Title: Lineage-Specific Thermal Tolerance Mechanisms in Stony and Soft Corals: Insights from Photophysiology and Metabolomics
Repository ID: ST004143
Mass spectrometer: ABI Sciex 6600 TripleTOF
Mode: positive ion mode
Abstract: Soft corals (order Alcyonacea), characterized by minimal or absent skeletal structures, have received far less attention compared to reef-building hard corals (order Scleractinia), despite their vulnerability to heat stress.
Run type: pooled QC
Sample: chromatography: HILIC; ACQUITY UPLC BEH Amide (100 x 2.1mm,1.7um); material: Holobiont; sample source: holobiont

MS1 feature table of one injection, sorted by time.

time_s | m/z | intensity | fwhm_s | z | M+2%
113 | 277.227 | 1.7e6 | 3 | - | -
113 | 154.061 | 1.5e6 | 21 | - | -
113 | 146.071 | 1.5e6 | 19 | - | -
113 | 121.101 | 1.5e6 | 6 | - | -
113 | 554.333 | 1.5e6 | 5 | - | -
113 | 197.132 | 1.4e6 | 4 | - | -
113 | 494.177 | 1.3e6 | 11 | - | -
114 | 259.206 | 1.0e7 | 7 | 1 | -
114 | 500.395 | 9.4e6 | 15 | - | -
114 | 123.092 | 7.9e6 | 86 | - | -
114 | 530.333 | 7.2e6 | 7 | 1 | -
114 | 542.333 | 6.8e6 | 6 | 1 | -
114 | 493.280 | 5.7e6 | 7 | 1 | -
114 | 163.098 | 5.3e6 | 97 | - | -
114 | 282.120 | 4.9e6 | 7 | - | -
114 | 244.263 | 4.3e6 | 3 | - | -
114 | 173.133 | 4.2e6 | 7 | - | -
114 | 282.279 | 4.0e6 | 6 | - | -
114 | 175.148 | 3.6e6 | 7 | - | -
114 | 160.087 | 3.5e6 | 71 | - | -
114 | 730.345 | 3.1e6 | 4 | - | -
114 | 159.117 | 3.0e6 | 6 | - | -
114 | 161.132 | 2.7e6 | 7 | - | -
114 | 604.478 | 2.4e6 | 3 | - | -
114 | 174.077 | 2.3e6 | 80 | - | -
114 | 347.222 | 2.3e6 | 8 | - | -
114 | 95.086 | 2.0e6 | 7 | - | -
114 | 147.092 | 2.0e6 | 89 | - | -
114 | 801.510 | 1.9e6 | 15 | - | -
114 | 136.062 | 1.7e6 | 19 | - | -
114 | 85.511 | 1.6e6 | 24 | - | -
114 | 345.206 | 1.5e6 | 7 | - | -
114 | 216.077 | 1.2e6 | 10 | - | -
114 | 339.119 | 1.2e6 | 4 | - | -
115 | 766.574 | 7.8e6 | 22 | 1 | -
115 | 780.590 | 4.1e6 | 29 | - | -
115 | 494.405 | 3.9e6 | 5 | 1 | -
115 | 612.445 | 3.8e6 | 7 | - | -
115 | 586.556 | 3.8e6 | 8 | 1 | -
115 | 85.399 | 3.2e6 | 24 | - | -
115 | 230.140 | 3.0e6 | 68 | - | -
115 | 590.463 | 2.6e6 | 5 | - | -
115 | 199.098 | 2.3e6 | 73 | - | -
115 | 117.070 | 2.2e6 | 8 | - | -
115 | 185.082 | 2.1e6 | 70 | - | -
115 | 213.113 | 2.1e6 | 68 | - | -
115 | 153.114 | 1.8e6 | 72 | - | -
115 | 627.464 | 1.3e6 | 4 | - | -
115 | 147.067 | 1.1e6 | 11 | - | -
115 | 96.044 | 7.5e6 | 7 | - | -
115 | 776.603 | 4.9e6 | 16 | - | -
115 | 321.243 | 4.3e6 | 4 | - | -
115 | 786.589 | 3.4e6 | 13 | 1 | -
115 | 358.368 | 1.3e6 | 8 | - | -
115 | 87.068 | 1.3e6 | 21 | - | -
115 | 266.125 | 1.2e6 | 5 | - | -
115 | 88.737 | 1.2e6 | 8 | - | -
115 | 497.225 | 1.1e6 | 5 | - | -
116 | 177.066 | 6.8e6 | 21 | - | -
116 | 175.050 | 6.7e6 | 44 | - | -
116 | 774.587 | 6.5e6 | 14 | 1 | -
116 | 993.693 | 6.5e6 | 13 | 1 | -
116 | 604.566 | 5.9e6 | 8 | 1 | -
116 | 811.601 | 5.9e6 | 15 | - | -
116 | 826.593 | 5.8e6 | 25 | - | -
116 | 339.253 | 5.7e6 | 4 | - | -
116 | 796.584 | 4.4e6 | 13 | - | -
116 | 162.077 | 2.5e6 | 81 | - | -
116 | 590.551 | 2.2e6 | 6 | - | -
116 | 564.159 | 1.9e6 | 72 | - | -
116 | 201.088 | 1.9e6 | 17 | - | -
116 | 796.520 | 1.8e6 | 9 | - | -
116 | 140.034 | 1.8e6 | 35 | - | -
116 | 512.187 | 1.8e6 | 29 | - | -
116 | 103.050 | 1.6e6 | 18 | - | -
116 | 673.234 | 1.6e6 | 17 | - | -
116 | 824.653 | 1.3e6 | 14 | - | -
117 | 616.202 | 5.9e6 | 9 | 1 | -
117 | 221.065 | 5.6e6 | 9 | - | -
117 | 752.604 | 4.0e6 | 9 | - | -
117 | 572.208 | 3.1e6 | 16 | - | -
117 | 317.200 | 2.7e6 | 7 | - | -
117 | 324.145 | 2.3e6 | 7 | - | -
117 | 191.154 | 1.9e6 | 40 | - | -
117 | 191.129 | 1.6e6 | 69 | - | -
117 | 571.201 | 1.6e6 | 15 | - | -
117 | 676.232 | 1.5e6 | 4 | - | -
117 | 164.082 | 1.4e6 | 57 | - | -
117 | 405.213 | 1.3e6 | 9 | - | -
117 | 185.077 | 1.1e6 | 4 | - | -
117 | 718.243 | 1.1e6 | 7 | - | -
117 | 199.078 | 8.7e6 | 10 | - | -
117 | 795.501 | 6.2e6 | 5 | 1 | -
117 | 781.594 | 2.3e6 | 23 | - | -
117 | 592.224 | 2.3e6 | 4 | - | -
117 | 452.214 | 2.2e6 | 10 | - | -
117 | 476.306 | 1.7e6 | 9 | - | -
117 | 515.188 | 1.5e6 | 5 | - | -
117 | 308.172 | 1.3e6 | 6 | - | -
118 | 256.132 | 1.5e7 | 7 | 1 | -
118 | 810.598 | 1.1e7 | 16 | - | -
118 | 806.322 | 5.2e6 | 7 | 1 | -
118 | 222.057 | 3.4e6 | 9 | - | -
118 | 85.089 | 3.0e6 | 8 | - | -
118 | 979.678 | 3.0e6 | 9 | 1 | -
118 | 184.108 | 2.5e6 | 8 | - | -
118 | 160.097 | 2.5e6 | 20 | - | -
118 | 257.128 | 2.2e6 | 6 | - | -
118 | 295.143 | 2.2e6 | 6 | - | -
118 | 126.066 | 2.0e6 | 42 | - | -
118 | 520.363 | 2.0e6 | 13 | - | -
118 | 667.273 | 2.0e6 | 6 | - | -
118 | 318.118 | 1.9e6 | 6 | - | -
118 | 744.590 | 1.6e6 | 10 | - | -
118 | 783.574 | 1.4e6 | 9 | - | -
118 | 770.280 | 1.3e6 | 8 | - | -
119 | 609.250 | 1.4e7 | 7 | 1 | 16
119 | 512.267 | 5.3e6 | 7 | 1 | -
119 | 357.130 | 3.9e6 | 11 | - | -
119 | 135.092 | 2.7e6 | 80 | - | -
119 | 519.182 | 2.6e6 | 26 | - | -
119 | 292.129 | 2.5e6 | 10 | - | -
119 | 102.092 | 2.4e6 | 22 | - | -
119 | 323.149 | 1.9e6 | 7 | - | -
119 | 704.225 | 1.8e6 | 25 | - | -
119 | 110.060 | 1.7e6 | 7 | - | -
119 | 228.124 | 1.6e6 | 10 | - | -
119 | 159.067 | 1.5e6 | 26 | - | -
119 | 808.581 | 1.3e6 | 9 | - | -
119 | 615.209 | 8.2e6 | 9 | - | -
119 | 98.060 | 4.8e6 | 12 | - | -
119 | 965.662 | 4.1e6 | 11 | 1 | -
119 | 433.107 | 2.6e6 | 8 | - | -
119 | 421.354 | 2.5e6 | 4 | - | -
119 | 547.235 | 2.5e6 | 5 | - | -
119 | 781.485 | 2.5e6 | 5 | - | -
119 | 229.121 | 2.3e6 | 13 | - | -
119 | 172.087 | 2.3e6 | 76 | - | -
119 | 333.159 | 2.1e6 | 5 | - | -
119 | 753.607 | 2.1e6 | 8 | - | -
119 | 443.166 | 2.0e6 | 14 | - | -
119 | 647.257 | 1.8e6 | 5 | - | -
119 | 178.134 | 1.4e6 | 11 | - | -
120 | 562.431 | 1.0e7 | 7 | 1 | -
120 | 772.572 | 7.5e6 | 14 | 1 | -
120 | 906.410 | 3.7e6 | 6 | 1 | -
120 | 587.228 | 2.8e6 | 16 | - | -
120 | 782.569 | 2.6e6 | 20 | - | -
120 | 529.223 | 2.2e6 | 7 | - | -
120 | 995.698 | 2.0e6 | 11 | - | -
120 | 242.248 | 1.5e6 | 16 | - | -
120 | 466.401 | 1.4e6 | 5 | - | -
120 | 180.113 | 1.4e6 | 30 | - | -
120 | 772.615 | 1.3e6 | 6 | - | -
120 | 198.064 | 6.5e6 | 7 | - | -
120 | 80.050 | 3.4e6 | 34 | - | -
120 | 630.180 | 3.1e6 | 9 | - | -
120 | 184.046 | 2.3e6 | 7 | - | -
120 | 403.160 | 2.2e6 | 7 | - | -
120 | 97.029 | 2.1e6 | 7 | - | -
120 | 88.112 | 1.3e6 | 17 | - | -
120 | 709.339 | 1.3e6 | 5 | - | -
120 | 662.219 | 1.1e6 | 5 | - | -
121 | 144.066 | 1.6e7 | 10 | - | -
121 | 168.066 | 1.5e7 | 10 | - | -
121 | 96.044 | 1.3e7 | 7 | - | -
121 | 710.557 | 1.2e7 | 5 | 1 | 14
121 | 398.327 | 8.7e6 | 5 | 1 | -
121 | 767.470 | 8.3e6 | 8 | 1 | 14
121 | 277.227 | 4.0e6 | 4 | - | -
121 | 745.488 | 3.3e6 | 5 | - | -
121 | 659.249 | 3.2e6 | 19 | - | -
121 | 530.493 | 2.7e6 | 5 | - | -
121 | 389.353 | 2.5e6 | 5 | - | -
121 | 728.568 | 2.1e6 | 3 | - | -
121 | 86.060 | 1.9e6 | 17 | - | -
121 | 416.279 | 1.9e6 | 5 | - | -
121 | 784.296 | 1.8e6 | 20 | - | -
121 | 520.333 | 1.4e6 | 6 | - | -
122 | 586.371 | 7.1e6 | 5 | 1 | -
122 | 760.583 | 3.0e6 | 16 | 1 | -
122 | 758.566 | 2.9e6 | 12 | 1 | -
122 | 109.029 | 2.3e6 | 9 | - | -
122 | 127.039 | 2.1e6 | 8 | - | -
122 | 673.265 | 1.6e6 | 26 | - | -
122 | 152.118 | 1.3e6 | 16 | - | -
122 | 750.546 | 1.3e6 | 5 | - | -
122 | 177.088 | 1.2e6 | 7 | - | -
122 | 777.608 | 2.7e6 | 16 | - | -
122 | 379.148 | 2.1e6 | 13 | - | -
122 | 723.419 | 1.7e6 | 6 | - | -
122 | 568.382 | 1.5e6 | 6 | - | -
122 | 783.573 | 1.3e6 | 3 | - | -
123 | 556.382 | 1.1e7 | 5 | 1 | -
123 | 696.541 | 8.7e6 | 5 | 1 | -
123 | 832.596 | 6.0e6 | 14 | 1 | -
123 | 534.400 | 5.6e6 | 5 | 1 | -
123 | 534.488 | 3.6e6 | 5 | - | -
123 | 614.254 | 3.6e6 | 9 | 1 | -
123 | 214.109 | 2.1e6 | 91 | - | -
